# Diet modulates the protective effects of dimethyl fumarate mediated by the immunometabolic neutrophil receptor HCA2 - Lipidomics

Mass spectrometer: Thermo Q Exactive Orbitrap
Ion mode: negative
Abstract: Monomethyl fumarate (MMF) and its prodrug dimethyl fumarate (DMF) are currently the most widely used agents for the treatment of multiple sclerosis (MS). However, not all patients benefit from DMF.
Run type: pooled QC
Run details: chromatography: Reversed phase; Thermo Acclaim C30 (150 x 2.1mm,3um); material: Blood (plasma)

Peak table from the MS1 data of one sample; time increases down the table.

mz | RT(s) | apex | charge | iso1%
1136.9295 | 1154 | 3.8e4 | 1 | 90
1108.8985 | 1154 | 3.4e4 | 1 | 92
1126.9013 | 1154 | 3.1e4 | 1 | 71
1016.8118 | 1157 | 7.8e4 | 1 | 68
724.6870 | 1159 | 4.8e4 | 1 | 47
768.7130 | 1161 | 8.2e4 | 1 | 55
722.7069 | 1161 | 6.9e4 | 1 | 53
758.6848 | 1161 | 3.5e4 | 1 | 47
785.7039 | 1161 | 3.1e4 | - | -
794.7287 | 1162 | 4.2e4 | 1 | 56
752.7174 | 1164 | 4.0e4 | 1 | 62
999.7254 | 1166 | 3.5e5 | 1 | 73
1013.8165 | 1166 | 3.6e4 | - | -
988.7294 | 1168 | 6.5e4 | 1 | 63
898.8308 | 1171 | 4.1e4 | - | -
762.8531 | 1175 | 4.8e4 | - | -
877.8409 | 1175 | 4.2e4 | - | -
966.8183 | 1175 | 3.9e4 | - | -
984.8440 | 1175 | 3.0e4 | - | -
1038.8163 | 1175 | 2.9e4 | - | -
1068.7997 | 1177 | 4.5e4 | - | -
1136.7881 | 1177 | 3.6e4 | - | -
758.8708 | 1177 | 3.1e4 | - | -
908.7827 | 1177 | 3.1e4 | - | -
996.8261 | 1179 | 1.8e5 | 1 | 19
1000.8121 | 1179 | 6.3e4 | - | -
916.8555 | 1179 | 3.9e4 | - | -
1081.8027 | 1179 | 3.2e4 | - | -
986.8793 | 1179 | 2.8e4 | - | -
1074.7676 | 1179 | 2.7e4 | - | -
1268.7763 | 1182 | 3.0e4 | - | -
862.6876 | 1185 | 5.4e4 | - | -
782.7282 | 1185 | 3.8e4 | - | -
736.7214 | 1185 | 3.3e4 | - | -
1200.7895 | 1187 | 4.5e4 | - | -
1282.7916 | 1187 | 3.0e4 | - | -
918.8920 | 1187 | 2.8e4 | - | -
799.8243 | 1187 | 2.8e4 | - | -
960.7983 | 1189 | 2.7e4 | - | -
565.5588 | 1192 | 3.8e4 | - | -
1122.7715 | 1192 | 3.4e4 | - | -
860.8505 | 1195 | 2.9e5 | - | -
874.8664 | 1195 | 1.8e5 | 1 | 17
1064.8141 | 1195 | 1.0e5 | - | -
793.8675 | 1195 | 6.5e4 | - | -
1132.8011 | 1195 | 6.4e4 | - | -
834.8516 | 1195 | 5.7e4 | - | -
902.8393 | 1195 | 4.7e4 | - | -
780.8786 | 1195 | 4.6e4 | - | -
848.8662 | 1195 | 4.3e4 | - | -
739.8952 | 1195 | 4.2e4 | 1 | 44
836.8898 | 1195 | 3.6e4 | - | -
959.8456 | 1195 | 3.4e4 | - | -
726.8784 | 1195 | 3.1e4 | - | -
892.8094 | 1195 | 3.1e4 | - | -
874.7947 | 1195 | 3.0e4 | - | -
1092.9059 | 1198 | 6.3e4 | - | -
830.8431 | 1198 | 4.4e4 | - | -
626.8760 | 1198 | 4.4e4 | - | -
772.8068 | 1198 | 3.3e4 | - | -
972.8662 | 1198 | 2.7e4 | - | -
676.3979 | 1200 | 2.0e5 | 1 | 47
686.4263 | 1200 | 1.9e5 | 1 | 50
986.7970 | 1200 | 7.8e4 | - | -
666.3691 | 1200 | 6.9e4 | 1 | 39
706.4272 | 1200 | 4.7e4 | - | -
700.4434 | 1200 | 4.4e4 | - | -
733.4634 | 1200 | 4.1e4 | - | -
690.4500 | 1200 | 3.1e4 | - | -
1010.8419 | 1203 | 1.2e5 | - | -
1078.8295 | 1203 | 7.7e4 | - | -
807.8832 | 1203 | 4.4e4 | - | -
798.8484 | 1203 | 3.7e4 | - | -
752.7156 | 1203 | 3.5e4 | - | -
904.8786 | 1203 | 3.4e4 | 1 | 41
794.8650 | 1203 | 3.2e4 | - | -
823.8690 | 1203 | 2.9e4 | - | -
796.7430 | 1206 | 6.0e4 | - | -
750.7360 | 1206 | 4.7e4 | - | -
1214.8068 | 1206 | 3.8e4 | - | -
840.7940 | 1206 | 3.1e4 | - | -
1119.9103 | 1208 | 4.0e4 | 1 | 80
1126.8955 | 1208 | 3.3e4 | 1 | 71
579.5738 | 1208 | 2.8e4 | - | -
861.8566 | 1211 | 5.2e4 | - | -
1024.8588 | 1211 | 4.4e4 | - | -
700.4797 | 1211 | 4.3e4 | - | -
866.8379 | 1211 | 3.4e4 | - | -
1027.8337 | 1211 | 2.7e4 | - | -
738.8907 | 1213 | 3.3e5 | - | -
796.8497 | 1213 | 9.1e4 | - | -
716.8439 | 1213 | 6.6e4 | - | -
888.8823 | 1213 | 6.2e4 | - | -
700.9134 | 1213 | 5.9e4 | 1 | 21
809.8535 | 1213 | 5.6e4 | - | -
730.8598 | 1213 | 3.6e4 | - | -
806.8784 | 1216 | 2.5e5 | - | -
714.8461 | 1216 | 2.1e5 | - | -
605.8898 | 1216 | 1.3e5 | - | -
660.8739 | 1216 | 9.6e4 | - | -
698.8750 | 1216 | 9.2e4 | - | -
630.8876 | 1216 | 8.8e4 | - | -
741.8657 | 1216 | 7.6e4 | - | -
562.8991 | 1216 | 6.0e4 | - | -
694.8650 | 1216 | 4.5e4 | - | -
687.8928 | 1216 | 4.0e4 | - | -
604.8725 | 1216 | 3.3e4 | - | -
670.9030 | 1218 | 3.5e5 | - | -
673.8777 | 1218 | 1.0e5 | - | -
684.9180 | 1218 | 8.7e4 | - | -
616.9301 | 1218 | 8.6e4 | 1 | 18
632.9257 | 1218 | 7.1e4 | - | -
564.9374 | 1218 | 6.3e4 | - | -
644.9031 | 1218 | 3.9e4 | - | -
672.8592 | 1218 | 3.6e4 | - | -
808.8392 | 1218 | 3.2e4 | - | -
374.9066 | 1218 | 3.1e4 | - | -
534.9266 | 1221 | 3.7e5 | 1 | 11
452.9233 | 1221 | 3.6e5 | 1 | 8
510.8819 | 1221 | 2.2e5 | - | -
384.9357 | 1221 | 1.6e5 | - | -
548.9423 | 1221 | 6.6e4 | - | -
496.9497 | 1221 | 4.8e4 | - | -
469.9134 | 1221 | 4.6e4 | - | -
398.9513 | 1221 | 3.8e4 | - | -
558.8877 | 1221 | 3.8e4 | - | -
1412.0347 | 1221 | 3.4e4 | 1 | 82
978.8514 | 1224 | 1.5e5 | - | -
466.9387 | 1224 | 1.4e5 | 1 | 10
1390.0521 | 1224 | 1.0e5 | 1 | 85
480.9544 | 1224 | 3.3e4 | - | -
316.9479 | 1226 | 1.5e5 | - | -
438.0986 | 1226 | 5.6e4 | - | -
428.0699 | 1226 | 4.2e4 | - | -
593.5891 | 1226 | 4.0e4 | 1 | 49
1120.9380 | 1226 | 3.6e4 | - | -
512.8787 | 1229 | 7.8e4 | - | -
952.8398 | 1229 | 6.2e4 | 1 | 62
671.9067 | 1229 | 5.0e4 | - | -
619.9051 | 1229 | 4.9e4 | - | -
712.8909 | 1229 | 4.5e4 | - | -
595.8609 | 1229 | 4.4e4 | - | -
714.9292 | 1229 | 3.9e4 | - | -
646.9412 | 1229 | 3.8e4 | - | -
954.8515 | 1232 | 8.3e4 | 1 | 53
766.8628 | 1232 | 8.1e4 | - | -
864.8376 | 1232 | 8.0e4 | - | -
1054.7830 | 1232 | 5.4e4 | - | -
1094.9210 | 1232 | 5.1e4 | - | -
768.9020 | 1232 | 4.6e4 | - | -
662.8707 | 1232 | 3.8e4 | - | -
850.9043 | 1232 | 3.5e4 | - | -
782.9146 | 1232 | 3.2e4 | - | -
1190.7577 | 1232 | 2.9e4 | - | -
756.8337 | 1232 | 2.8e4 | - | -
715.8468 | 1232 | 2.7e4 | - | -
928.8372 | 1235 | 2.6e5 | 1 | 24
782.8338 | 1235 | 1.6e5 | - | -
942.8540 | 1235 | 1.5e5 | - | -
704.4288 | 1235 | 1.5e5 | 1 | 46
850.8216 | 1235 | 1.2e5 | - | -
714.4578 | 1235 | 1.1e5 | 1 | 51
918.8084 | 1235 | 1.1e5 | 1 | 24
932.8239 | 1235 | 8.3e4 | - | -
732.4600 | 1235 | 8.1e4 | - | -
742.4890 | 1235 | 6.9e4 | 1 | 45
784.8315 | 1235 | 6.0e4 | - | -
1146.8180 | 1235 | 5.9e4 | - | -
694.4000 | 1235 | 5.3e4 | 1 | 40
760.4910 | 1235 | 5.0e4 | - | -
852.8178 | 1235 | 4.9e4 | - | -
945.8284 | 1235 | 4.6e4 | - | -
905.0661 | 1235 | 4.2e4 | 1 | 34
734.4587 | 1235 | 3.8e4 | - | -
770.5201 | 1235 | 3.8e4 | 1 | 66
755.8805 | 1235 | 3.5e4 | - | -
728.5098 | 1235 | 3.4e4 | 1 | 57
973.0534 | 1235 | 3.4e4 | - | -
728.4739 | 1235 | 3.3e4 | 1 | 38
1092.8463 | 1235 | 3.2e4 | - | -
788.5228 | 1235 | 3.2e4 | - | -
944.8155 | 1235 | 3.1e4 | - | -
731.8356 | 1235 | 3.1e4 | - | -
820.8941 | 1237 | 7.5e4 | - | -
1189.9112 | 1237 | 3.4e4 | 1 | 78
1121.9229 | 1240 | 1.1e5 | 1 | 79
633.1143 | 1240 | 9.3e4 | - | -
1033.8473 | 1240 | 5.8e4 | - | -
330.9638 | 1240 | 3.5e4 | - | -
497.1388 | 1243 | 1.1e5 | - | -
1095.9085 | 1243 | 9.1e4 | 1 | 65
607.6046 | 1243 | 3.2e4 | - | -
566.1297 | 1243 | 2.7e4 | - | -
293.1758 | 1246 | 1.8e5 | 1 | 19
1015.8347 | 1246 | 7.9e4 | 1 | 63
351.1345 | 1246 | 4.3e4 | - | -
409.3114 | 1246 | 3.8e4 | - | -
1004.8662 | 1246 | 3.6e4 | - | -
1053.8863 | 1248 | 2.9e5 | 1 | 82
429.1508 | 1248 | 9.4e4 | 1 | 21
